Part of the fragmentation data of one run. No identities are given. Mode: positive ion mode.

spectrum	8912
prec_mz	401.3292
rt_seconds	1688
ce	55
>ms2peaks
52.0320; I=770
108.0787; I=939
169.8916; I=879
179.8725; I=999

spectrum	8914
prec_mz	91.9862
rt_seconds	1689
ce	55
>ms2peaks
63.2584; I=822
74.0438; I=816
75.1190; I=999
78.5833; I=796
83.0081; I=978
85.8347; I=736

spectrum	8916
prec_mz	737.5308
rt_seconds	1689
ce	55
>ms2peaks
79.2548; I=729
84.6758; I=679
257.7693; I=999
328.8867; I=856

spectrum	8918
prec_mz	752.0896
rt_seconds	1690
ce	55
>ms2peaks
63.0852; I=700
104.1223; I=765
155.8396; I=822
240.1162; I=998
477.1647; I=869
624.9672; I=999

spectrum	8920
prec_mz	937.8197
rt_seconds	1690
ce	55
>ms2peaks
150.8901; I=903
176.1926; I=939
323.1769; I=999
327.2267; I=994

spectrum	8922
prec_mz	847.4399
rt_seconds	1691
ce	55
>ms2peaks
64.9823; I=702
85.8925; I=814
130.1356; I=942
287.8407; I=866
305.7615; I=928
348.0002; I=844
543.6227; I=952
613.5309; I=999
646.5817; I=890

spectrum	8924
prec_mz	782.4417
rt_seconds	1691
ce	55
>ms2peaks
57.9969; I=661
124.8394; I=635
264.0465; I=676
544.1449; I=927
584.7139; I=999

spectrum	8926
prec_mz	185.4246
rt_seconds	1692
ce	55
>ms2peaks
50.4308; I=758
63.4254; I=859
67.9713; I=792
80.8449; I=849
104.6966; I=983
121.6923; I=999

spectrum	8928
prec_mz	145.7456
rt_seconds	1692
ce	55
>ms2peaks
54.4483; I=999
71.9702; I=953

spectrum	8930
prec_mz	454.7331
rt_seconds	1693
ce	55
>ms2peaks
77.0716; I=999
110.9913; I=927
118.0707; I=975
247.7352; I=956
278.9943; I=879
396.1455; I=922

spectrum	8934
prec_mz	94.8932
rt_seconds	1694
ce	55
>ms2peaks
54.1961; I=893
61.5080; I=763
64.0615; I=849
87.9429; I=999

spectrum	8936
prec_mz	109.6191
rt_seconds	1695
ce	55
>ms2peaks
50.8038; I=596
65.3410; I=728
78.3880; I=756
87.4429; I=775
94.6679; I=999

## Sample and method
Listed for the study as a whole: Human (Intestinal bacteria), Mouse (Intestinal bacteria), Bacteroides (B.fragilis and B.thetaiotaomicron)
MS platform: Thermo Q-Exactive HF
Preparation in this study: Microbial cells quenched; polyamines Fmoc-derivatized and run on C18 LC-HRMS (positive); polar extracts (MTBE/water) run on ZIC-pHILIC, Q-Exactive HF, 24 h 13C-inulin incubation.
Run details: time: 24 h; method: Fmoc-derivatization-LC-HRMS; treatment: 13C-labelled inulin tracer; material: culture medium supernatant
Study: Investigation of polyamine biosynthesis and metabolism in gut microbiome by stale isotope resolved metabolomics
